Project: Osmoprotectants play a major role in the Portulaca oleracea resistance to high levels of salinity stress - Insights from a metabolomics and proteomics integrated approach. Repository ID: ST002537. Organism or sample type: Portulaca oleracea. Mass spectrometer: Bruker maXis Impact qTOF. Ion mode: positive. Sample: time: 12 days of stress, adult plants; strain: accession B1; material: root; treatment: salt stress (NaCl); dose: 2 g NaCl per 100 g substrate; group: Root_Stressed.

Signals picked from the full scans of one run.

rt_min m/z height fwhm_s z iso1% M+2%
4.10 720.2 1.1e3 12 - - -
4.10 490.9 1.0e3 18 - - -
4.10 1012.7 9.4e2 3 - - -
4.10 816.9 9.3e2 3 - - -
4.10 471.4 9.1e2 5 - - -
4.10 378.9 8.0e2 10 - - -
4.11 475.4 2.0e3 9 - - -
4.11 362.9 1.6e3 6 - - -
4.11 642.8 1.0e3 21 - - -
4.11 430.9 8.6e2 5 - - -
4.11 778.6 8.6e2 4 - - -
4.12 307.2 2.1e3 6 - - -
4.12 489.8 1.3e3 10 - - -
4.12 509.8 8.3e2 30 - - -
4.13 817.7 1.1e3 2 - - -
4.13 664.5 9.0e2 10 - - -
4.13 739.9 8.0e2 2 - - -
4.14 327.2 1.5e3 4 - - -
4.14 467.3 1.1e3 8 - - -
4.14 406.3 1.0e3 6 - - -
4.15 476.4 1.0e3 8 - - -
4.16 445.4 1.6e3 12 - - -
4.16 293.2 1.5e3 14 - - -
4.16 360.3 9.5e2 21 - - -
4.16 810.1 8.8e2 18 - - -
4.16 327.2 1.6e3 3 - - -
4.16 783.6 1.1e3 5 - - -
4.16 461.4 1.0e3 6 - - -
4.17 527.3 1.3e3 12 - - -
4.17 354.3 9.5e2 17 - - -
4.18 538.5 9.4e2 8 - - -
4.19 525.3 1.5e3 11 - - -
4.19 308.2 1.0e3 9 - - -
4.19 492.8 8.4e2 11 - - -
4.20 493.4 1.6e3 9 - - -
4.20 468.4 1.0e3 15 - - -
4.21 471.4 1.0e3 3 - - -
4.22 323.1 2.5e3 2 - - -
4.22 762.6 1.6e3 14 - - -
4.22 468.4 1.2e3 25 - - -
4.22 955.2 1.0e3 22 - - -
4.22 836.3 9.2e2 21 - - -
4.23 537.5 1.7e3 16 - - -
4.23 1071.3 8.2e2 10 - - -
4.23 391.3 8.0e2 4 - - -
4.24 1522.0 1.5e3 10 - - -
4.24 739.2 1.0e3 12 - - -
4.24 816.9 1.0e3 12 - - -
4.24 471.8 8.1e2 3 - - -
4.25 300.9 1.2e3 59 - - -
4.25 894.3 8.2e2 12 - - -
4.25 856.0 8.2e2 6 - - -
4.25 720.2 8.2e2 7 - - -
4.26 293.2 1.3e3 4 - - -
4.26 506.8 8.3e2 6 - - -
4.26 781.1 9.7e2 7 - - -
4.26 324.2 8.7e2 8 - - -
4.27 465.5 1.5e3 11 - - -
4.27 521.4 8.8e2 6 - - -
4.28 722.5 1.1e3 4 - - -
4.28 474.8 8.6e2 4 - - -
4.28 436.3 8.6e2 4 - - -
4.28 308.2 8.3e2 3 - - -
4.28 378.9 8.2e2 14 - - -
4.29 362.9 1.4e3 17 - - -
4.29 440.9 1.0e3 5 - - -
4.29 817.3 9.1e2 8 - - -
4.29 664.5 8.0e2 5 - - -
4.30 307.2 2.3e3 7 - - -
4.30 553.5 9.1e2 8 - - -
4.30 331.9 8.4e2 5 - - -
4.30 1041.7 8.0e2 4 - - -
4.31 301.1 1.9e3 21 - - -
4.31 293.2 1.2e3 7 - - -
4.31 984.7 8.2e2 8 - - -
4.31 896.6 1.1e3 61 - - -
4.31 739.7 8.2e2 4 - - -
4.32 797.9 1.2e3 18 - - -
4.32 716.6 8.3e2 10 - - -
4.33 523.4 1.1e3 11 - - -
4.33 451.5 1.0e3 26 - - -
4.33 984.2 9.1e2 3 - - -
4.34 778.6 1.0e3 4 - - -
4.35 307.0 1.9e3 3 - - -
4.35 310.9 1.7e3 35 - - -
4.35 454.5 1.2e3 17 - - -
4.35 720.2 1.2e3 7 - - -
4.35 723.0 8.3e2 3 - - -
4.36 329.2 2.4e3 71 - - -
4.36 430.9 1.0e3 23 - - -
4.36 797.2 8.7e2 10 - - -
4.36 507.5 1.8e3 13 1 41 -
4.36 344.2 1.2e3 182 - - -
4.36 299.2 8.4e2 5 - - -
4.37 482.4 1.1e3 54 - - -
4.37 470.5 9.2e2 16 - - -
4.38 327.2 1.7e3 14 - - -
4.38 744.6 1.5e3 9 - - -
4.38 471.4 9.1e2 4 - - -
4.38 984.2 8.2e2 10 - - -
4.39 875.0 9.2e2 10 - - -
4.40 569.5 1.1e3 8 - - -
4.40 1012.7 9.8e2 3 - - -
4.40 397.3 8.8e2 18 - - -
4.40 313.1 8.2e2 4 - - -
4.41 377.3 9.5e2 3 - - -
4.41 308.2 8.9e2 18 - - -
4.42 494.4 1.2e3 9 - - -
4.42 983.7 9.1e2 12 - - -
4.43 371.3 2.4e3 4 - - -
4.43 453.5 1.6e3 3 - - -
4.43 642.5 8.0e2 13 - - -
4.44 509.4 1.4e3 9 - - -
4.44 810.1 8.2e2 5 - - -
4.45 788.6 2.2e3 14 - - -
4.45 353.3 1.1e3 43 - - -
4.45 1013.2 8.6e2 23 - - -
4.45 471.4 8.5e2 4 - - -
4.46 307.2 2.3e3 8 - - -
4.46 493.4 1.9e3 11 - - -
4.46 301.1 1.9e3 4 - - -
4.46 758.9 1.3e3 14 - - -
4.46 478.5 1.0e3 6 - - -
4.46 816.9 9.2e2 8 - - -
4.46 373.9 8.2e2 5 - - -
4.46 926.7 8.1e2 5 - - -
4.47 362.9 1.1e3 2 - - -
4.47 839.1 1.0e3 14 - - -
4.47 777.9 8.5e2 7 - - -
4.48 391.4 1.3e3 9 - - -
4.48 471.4 1.0e3 6 - - -
4.48 461.4 9.4e2 14 - - -
4.48 808.6 8.7e2 11 - - -
4.49 371.3 2.1e3 2 - - -
4.49 413.3 1.0e3 8 - - -
4.49 359.3 8.3e2 16 - - -
4.50 323.1 2.3e3 4 - - -
4.50 471.8 1.1e3 13 - - -
4.50 830.7 9.1e2 8 - - -
4.50 1071.3 8.6e2 18 - - -
4.51 453.5 1.3e3 8 - - -
4.51 809.6 1.1e3 76 - - -
4.51 299.3 8.9e2 5 - - -
4.51 752.0 8.9e2 8 - - -
4.51 748.6 8.7e2 10 - - -
4.51 704.4 8.6e2 3 - - -
4.51 1070.8 8.1e2 11 - - -
4.51 720.5 9.3e2 10 - - -
4.51 397.3 8.8e2 3 - - -
4.51 693.5 8.6e2 5 - - -
4.51 722.5 8.2e2 15 - - -
4.52 437.5 1.0e3 7 - - -
4.52 286.1 8.0e2 2 - - -
4.53 327.2 1.8e3 12 - - -
4.53 339.3 1.1e3 38 - - -
4.54 307.2 2.1e3 4 - - -
4.54 682.5 2.0e3 10 - - -
4.54 301.1 1.3e3 5 - - -
4.54 897.1 1.1e3 21 - - -
4.54 852.7 1.0e3 4 - - -
4.54 681.2 9.7e2 5 - - -
4.54 295.3 9.5e2 4 - - -
4.56 703.4 2.0e3 9 - - -
4.56 609.5 1.4e3 10 - - -
4.56 777.9 1.1e3 24 - - -
4.58 461.4 1.0e3 61 - - -
4.58 490.9 8.3e2 6 - - -
4.58 800.6 8.2e2 5 - - -
4.59 623.5 9.3e2 11 - - -
4.59 436.3 8.8e2 21 - - -
4.59 430.9 8.0e2 4 - - -
4.61 415.3 9.3e2 9 - - -
4.61 617.5 1.4e3 11 - - -
4.61 299.9 1.1e3 20 - - -
4.61 489.8 8.8e2 15 - - -
4.61 1012.7 8.3e2 3 1 72 -
4.61 378.9 8.0e2 13 - - -
4.62 362.9 1.4e3 3 - - -
4.62 838.6 1.3e3 23 - - -
4.62 894.3 1.1e3 17 - - -
4.62 324.2 1.1e3 10 - - -
4.62 623.0 9.5e2 4 - - -
4.62 805.6 8.6e2 10 - - -
4.62 959.7 8.3e2 7 - - -
4.63 615.5 1.3e3 10 - - -
4.63 1041.7 1.3e3 4 - - -
4.63 313.3 1.0e3 4 - - -
4.63 295.3 1.0e3 5 - - -
4.63 372.9 8.9e2 3 - - -
4.65 640.5 2.1e3 12 - - -
4.65 926.2 1.2e3 51 - - -
4.66 301.1 2.2e3 8 - - -
4.66 362.9 1.1e3 3 - - -
4.66 661.8 1.0e3 11 - - -
4.66 739.9 1.0e3 8 - - -
4.66 720.5 8.7e2 13 - - -
4.66 631.5 1.4e3 8 - - -
4.66 591.5 1.3e3 9 - - -
4.66 955.2 9.5e2 23 - - -
4.66 960.0 8.6e2 2 - - -
4.67 293.2 1.3e3 16 - - -
4.67 636.6 1.1e3 5 - - -
4.67 758.9 1.0e3 13 - - -
4.67 367.1 9.0e2 8 - - -
4.68 506.9 9.8e2 7 - - -
4.68 468.4 9.1e2 7 - - -
4.68 694.0 8.8e2 5 - - -
4.68 642.5 8.0e2 6 - - -
4.69 642.8 9.0e2 4 - - -
4.69 752.0 8.0e2 15 - - -
4.70 954.7 9.8e2 60 - - -
4.71 371.3 2.5e3 12 - - -
4.71 617.5 1.0e3 4 - - -
4.71 635.5 2.2e3 7 - - -
4.71 839.1 8.1e2 9 - - -
4.72 323.1 2.2e3 5 - - -
4.72 339.3 1.2e3 15 - - -
4.72 397.3 9.6e2 4 - - -
4.72 641.5 8.6e2 9 - - -
4.73 378.9 1.0e3 11 - - -
4.73 377.3 8.7e2 8 - - -
4.75 362.9 1.9e3 7 - - -
4.75 397.3 1.5e3 5 - - -
4.75 471.8 1.2e3 4 - - -
4.75 495.8 9.3e2 20 - - -
4.76 739.5 1.3e3 80 - - -
4.76 868.1 1.1e3 27 - - -
4.76 797.2 9.8e2 12 - - -
4.76 446.9 8.2e2 4 - - -
4.77 293.2 1.2e3 11 - - -
4.77 430.9 8.3e2 4 - - -
4.77 701.2 8.1e2 8 - - -
4.78 433.3 8.9e2 8 - - -
4.79 307.2 2.4e3 8 1 33 -
4.79 662.1 8.6e2 14 - - -
4.79 855.3 8.4e2 8 - - -
4.80 1223.0 9.1e2 3 - - -
4.81 327.2 2.0e3 7 - - -
4.81 623.1 9.9e2 14 - - -
4.81 301.1 1.8e3 10 - - -
4.82 362.9 1.5e3 13 - - -
4.82 983.7 8.8e2 12 - - -
4.83 397.3 1.7e3 3 - - -
4.83 751.5 9.6e2 7 - - -
4.83 925.7 9.5e2 48 - - -
4.83 490.9 9.4e2 8 - - -
4.83 295.3 9.2e2 6 - - -
4.85 297.9 1.1e3 16 - - -
4.85 354.3 1.0e3 39 - - -
4.85 499.3 9.2e2 7 - - -
4.86 307.2 2.4e3 3 - - -
4.86 372.9 1.1e3 10 - - -
4.86 984.2 9.0e2 22 - - -
4.86 431.2 1.0e3 26 - - -
4.86 1013.2 9.4e2 8 - - -
4.86 875.0 9.2e2 27 - - -
4.87 327.2 1.5e3 2 - - -
4.87 339.3 1.1e3 19 - - -
4.87 662.1 9.4e2 12 - - -
4.87 835.9 8.4e2 15 - - -
4.88 800.5 2.0e3 3 - - -
4.88 766.6 9.8e2 2 - - -
4.88 855.6 9.8e2 8 - - -
4.88 867.6 9.0e2 16 - - -
4.88 313.2 8.2e2 13 - - -
4.89 301.1 1.8e3 11 - - -
4.89 285.0 1.8e3 9 - - -
4.89 324.1 1.0e3 16 - - -
4.89 922.6 1.0e3 15 - - -
4.89 894.6 9.4e2 14 - - -
4.91 323.1 2.5e3 2 - - -
4.91 430.9 8.2e2 5 - - -
4.91 371.3 2.5e3 4 - - -
4.92 766.6 1.3e3 12 - - -
4.92 719.9 1.0e3 13 - - -
4.93 913.7 1.0e3 9 - - -
4.93 700.5 8.9e2 5 - - -
4.93 988.5 8.9e2 10 - - -
4.94 751.5 9.8e2 12 - - -
4.94 764.2 8.8e2 10 - - -
4.94 762.4 8.5e2 11 - - -
4.95 758.9 1.1e3 19 - - -
4.95 925.7 9.0e2 24 - - -
4.95 308.2 8.5e2 13 - - -
4.95 468.4 8.4e2 12 - - -
4.96 853.6 2.5e3 14 - - -
4.96 294.9 2.4e3 5 - - -
4.96 327.2 1.8e3 6 - - -
4.96 867.7 1.6e3 2 1 83 -
4.96 763.1 1.1e3 14 - - -
4.96 914.5 8.7e2 4 - - -
4.96 360.3 8.3e2 11 - - -
4.97 763.2 1.2e3 16 - - -
4.97 1012.7 8.9e2 21 - - -
4.98 846.7 1.3e3 2 - - -
4.98 936.5 1.1e3 19 - - -
4.98 854.6 9.4e2 15 - - -
4.98 1522.0 8.2e2 10 - - -
4.99 983.7 1.2e3 42 - - -
4.99 720.5 9.0e2 7 - - -
4.99 517.4 8.5e2 4 - - -
5.00 763.2 1.2e3 16 1 63 -
5.00 406.3 9.8e2 12 - - -
5.00 914.0 8.1e2 7 - - -
5.00 396.4 1.1e3 11 - - -
5.00 423.4 9.1e2 8 - - -
5.00 933.0 8.6e2 22 - - -
5.01 381.3 2.1e3 52 - - -
5.01 438.4 1.2e3 53 - - -
5.01 883.6 1.1e3 8 1 79 -
5.01 362.9 1.1e3 5 - - -
5.01 838.6 9.2e2 7 - - -
5.01 984.7 8.3e2 16 - - -
5.02 868.7 1.8e3 5 1 56 -
5.02 327.2 1.4e3 3 - - -
5.02 642.8 8.7e2 6 - - -
5.02 764.1 8.0e2 11 - - -
5.03 846.7 1.7e3 3 - - -
5.03 549.4 1.2e3 26 - - -
5.03 720.6 1.1e3 15 - - -
5.04 327.2 1.7e3 3 - - -
5.04 720.2 1.2e3 88 - - -
5.04 451.3 1.1e3 5 - - -
5.04 758.2 8.1e2 11 - - -
5.05 698.6 1.0e3 9 - - -
5.05 509.8 8.6e2 5 - - -
5.05 307.2 2.1e3 4 - - -
5.05 904.5 8.9e2 14 - - -
5.05 839.1 8.6e2 14 - - -
5.06 301.1 1.5e3 4 - - -
5.06 451.3 1.5e3 6 - - -
5.06 435.4 1.2e3 15 - - -
5.06 422.3 1.1e3 12 - - -
5.06 894.7 9.8e2 16 - - -
5.06 469.5 9.6e2 7 - - -
5.07 434.3 1.9e3 11 - - -
5.07 293.2 1.7e3 8 - - -
5.07 817.3 8.1e2 10 - - -
5.08 882.6 2.0e3 10 1 66 -
5.08 778.2 1.3e3 77 - - -
5.09 952.4 9.6e2 4 - - -
5.09 869.7 9.4e2 3 - - -
5.09 439.4 9.0e2 11 - - -
5.09 897.1 8.4e2 12 - - -
5.09 914.0 8.0e2 4 - - -
5.10 378.9 1.1e3 19 - - -
5.10 324.2 1.1e3 25 - - -
5.10 810.1 8.2e2 5 - - -
5.11 294.9 2.1e3 4 - - -
5.11 437.3 1.9e3 12 - - -
5.11 935.7 8.8e2 3 - - -
5.11 843.7 8.5e2 8 - - -
5.12 1042.2 9.3e2 36 - - -
5.13 684.2 8.8e2 4 - - -
5.14 371.3 2.2e3 2 - - -
5.14 409.4 2.2e3 3 - - -
5.14 307.2 2.1e3 5 - - -
5.14 451.4 1.5e3 5 1 42 -
5.14 301.1 1.5e3 5 - - -
5.14 882.6 1.4e3 3 - - -
5.14 469.5 1.1e3 5 - - -
5.14 821.7 1.1e3 3 - - -
5.14 934.7 9.3e2 12 - - -
5.14 509.8 8.9e2 9 - - -
5.14 471.8 8.2e2 3 - - -
5.15 327.2 1.7e3 5 - - -
5.16 354.3 9.8e2 7 - - -
5.17 1071.8 1.1e3 15 - - -
5.17 492.9 9.4e2 12 - - -
5.18 875.0 1.1e3 26 - - -
5.18 1012.7 9.2e2 14 - - -
5.18 495.8 9.0e2 7 - - -
5.18 662.1 8.1e2 14 - - -
5.19 788.6 1.7e3 15 1 60 -
5.20 868.1 9.7e2 13 - - -
5.20 360.3 8.8e2 26 - - -
5.20 752.0 8.0e2 5 - - -
5.20 1041.8 1.2e3 17 - - -
5.20 313.2 1.1e3 5 - - -
5.20 835.9 8.3e2 20 - - -
5.20 855.9 8.2e2 6 - - -
5.20 540.4 8.2e2 4 - - -
5.22 468.4 8.5e2 5 - - -
5.23 1042.8 1.0e3 8 - - -
5.23 1028.8 8.7e2 7 - - -
5.23 893.9 8.4e2 16 - - -
5.23 1070.8 8.3e2 13 - - -
5.24 301.1 1.8e3 7 - - -
5.24 410.4 1.6e3 10 - - -
5.24 513.4 1.4e3 14 - - -
5.24 540.4 1.3e3 9 - - -
5.24 490.9 8.9e2 6 - - -
5.24 1013.7 8.6e2 13 - - -
5.25 329.2 2.3e3 45 - - -
5.25 313.3 2.1e3 3 - - -
5.25 617.5 1.8e3 3 - - -
5.25 975.8 1.0e3 6 - - -
5.25 955.7 8.2e2 6 - - -
5.25 289.2 2.2e3 24 - - -
5.25 327.2 1.5e3 5 - - -
